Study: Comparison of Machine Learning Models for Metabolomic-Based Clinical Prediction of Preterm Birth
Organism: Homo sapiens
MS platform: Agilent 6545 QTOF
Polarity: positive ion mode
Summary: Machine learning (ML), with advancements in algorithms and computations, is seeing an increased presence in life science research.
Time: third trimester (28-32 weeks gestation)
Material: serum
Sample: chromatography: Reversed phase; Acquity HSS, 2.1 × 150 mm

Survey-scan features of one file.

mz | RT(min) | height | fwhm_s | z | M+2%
429.743 | 10.08 | 7.4e2 | 3 | - | -
597.280 | 10.09 | 1.1e3 | 10 | - | -
605.407 | 10.09 | 6.9e2 | 14 | - | -
295.643 | 10.09 | 1.3e3 | 7 | - | -
296.145 | 10.09 | 1.2e3 | 7 | - | -
808.474 | 10.10 | 9.8e2 | 6 | - | -
957.630 | 10.10 | 7.1e2 | 13 | 1 | -
586.307 | 10.10 | 4.9e3 | 6 | 1 | -
522.795 | 10.10 | 1.3e3 | 4 | 2 | -
799.980 | 10.10 | 9.1e2 | 5 | 2 | -
595.255 | 10.10 | 8.2e2 | 8 | - | -
269.643 | 10.10 | 7.0e2 | 7 | - | -
805.465 | 10.10 | 7.0e2 | 5 | 2 | -
459.246 | 10.10 | 6.4e2 | 6 | - | -
913.604 | 10.11 | 2.0e3 | 7 | 1 | -
277.631 | 10.11 | 6.6e2 | 6 | - | -
762.978 | 10.12 | 3.5e3 | 4 | 2 | -
580.290 | 10.12 | 1.9e3 | 8 | - | -
298.144 | 10.12 | 1.6e3 | 7 | - | -
526.301 | 10.12 | 1.3e3 | 5 | 2 | -
796.971 | 10.12 | 6.9e2 | 5 | 2 | -
297.146 | 10.12 | 3.9e3 | 7 | 2 | -
524.298 | 10.12 | 2.7e3 | 5 | 2 | -
534.292 | 10.12 | 1.3e3 | 6 | 1 | -
771.964 | 10.12 | 8.6e2 | 4 | 2 | -
808.976 | 10.12 | 8.2e2 | 5 | 2 | -
280.171 | 10.12 | 7.4e2 | 5 | - | -
313.670 | 10.12 | 6.0e2 | 9 | - | -
618.245 | 10.14 | 7.0e2 | 9 | 1 | -
598.267 | 10.14 | 5.9e2 | 7 | - | -
540.318 | 10.14 | 1.6e3 | 4 | 1 | -
445.312 | 10.14 | 1.4e3 | 8 | - | -
276.633 | 10.14 | 1.2e3 | 7 | 2 | -
790.994 | 10.14 | 9.9e2 | 4 | 2 | -
574.379 | 10.14 | 7.8e2 | 12 | - | -
480.307 | 10.14 | 6.0e2 | 4 | - | -
603.297 | 10.15 | 2.6e3 | 8 | - | -
582.892 | 10.15 | 1.3e3 | 13 | 2 | -
292.654 | 10.16 | 1.9e3 | 7 | 2 | -
540.822 | 10.16 | 6.9e2 | 5 | - | -
309.182 | 10.17 | 4.4e3 | 5 | 1 | -
267.171 | 10.17 | 3.7e3 | 4 | - | -
98.984 | 10.17 | 1.5e3 | 5 | - | -
585.872 | 10.17 | 2.7e3 | 14 | - | -
312.229 | 10.17 | 7.5e2 | 5 | - | -
869.579 | 10.18 | 2.7e3 | 9 | 1 | -
140.068 | 10.18 | 1.9e3 | 4 | - | -
435.293 | 10.18 | 9.3e2 | 11 | 2 | -
585.370 | 10.19 | 4.6e3 | 14 | 1 | -
605.328 | 10.19 | 6.2e2 | 3 | - | -
365.192 | 10.20 | 1.0e3 | 5 | - | -
490.634 | 10.20 | 6.7e2 | 9 | 3 | -
702.945 | 10.20 | 6.4e2 | 12 | - | -
393.187 | 10.21 | 2.0e3 | 3 | 1 | -
371.218 | 10.21 | 1.3e3 | 3 | - | -
349.161 | 10.21 | 2.6e3 | 4 | 1 | -
443.806 | 10.21 | 2.2e3 | 11 | 2 | -
630.477 | 10.22 | 7.9e2 | 11 | - | -
476.293 | 10.23 | 7.4e2 | 9 | 3 | -
303.231 | 10.23 | 1.8e3 | 4 | 1 | -
702.443 | 10.23 | 7.9e2 | 13 | - | -
545.339 | 10.23 | 6.0e2 | 6 | - | -
663.458 | 10.24 | 3.7e3 | 3 | 1 | -
319.223 | 10.24 | 1.6e3 | 6 | 1 | -
359.197 | 10.24 | 7.9e2 | 4 | - | -
280.654 | 10.24 | 1.9e3 | 6 | 2 | -
544.336 | 10.25 | 2.6e3 | 5 | - | -
561.381 | 10.25 | 1.1e3 | 12 | - | -
564.360 | 10.26 | 1.3e3 | 13 | - | -
560.879 | 10.27 | 2.1e3 | 11 | - | -
552.869 | 10.27 | 5.9e2 | 10 | - | -
475.959 | 10.28 | 8.2e2 | 12 | - | -
387.213 | 10.28 | 8.1e2 | 7 | - | -
425.274 | 10.29 | 1.0e3 | 12 | - | -
81.521 | 10.29 | 6.3e2 | 14 | - | -
552.365 | 10.29 | 9.5e2 | 12 | - | -
243.135 | 10.29 | 8.1e2 | 6 | - | -
413.280 | 10.30 | 7.8e2 | 12 | - | -
825.553 | 10.30 | 3.5e3 | 11 | 1 | 11
204.138 | 10.30 | 3.0e3 | 3 | 1 | -
293.208 | 10.30 | 1.2e3 | 9 | - | -
542.347 | 10.31 | 1.4e3 | 12 | - | -
680.932 | 10.31 | 9.7e2 | 13 | - | -
203.599 | 10.31 | 7.8e2 | 4 | - | -
214.216 | 10.31 | 7.6e2 | 4 | - | -
461.618 | 10.31 | 6.5e2 | 13 | - | -
372.273 | 10.31 | 1.6e3 | 3 | 1 | -
538.866 | 10.32 | 2.4e3 | 12 | 2 | -
421.793 | 10.32 | 1.8e3 | 11 | 2 | -
680.431 | 10.33 | 1.3e3 | 13 | - | -
530.353 | 10.33 | 1.0e3 | 12 | 2 | -
427.243 | 10.33 | 7.1e2 | 6 | - | -
665.441 | 10.33 | 9.7e2 | 4 | 1 | -
347.266 | 10.35 | 3.5e3 | 3 | 1 | -
502.289 | 10.35 | 2.1e3 | 4 | 1 | -
259.631 | 10.35 | 1.4e3 | 4 | 2 | -
371.218 | 10.35 | 1.1e3 | 4 | - | -
98.097 | 10.35 | 7.5e2 | 3 | - | -
658.417 | 10.35 | 2.1e3 | 12 | 2 | -
621.416 | 10.35 | 1.4e3 | 4 | 1 | -
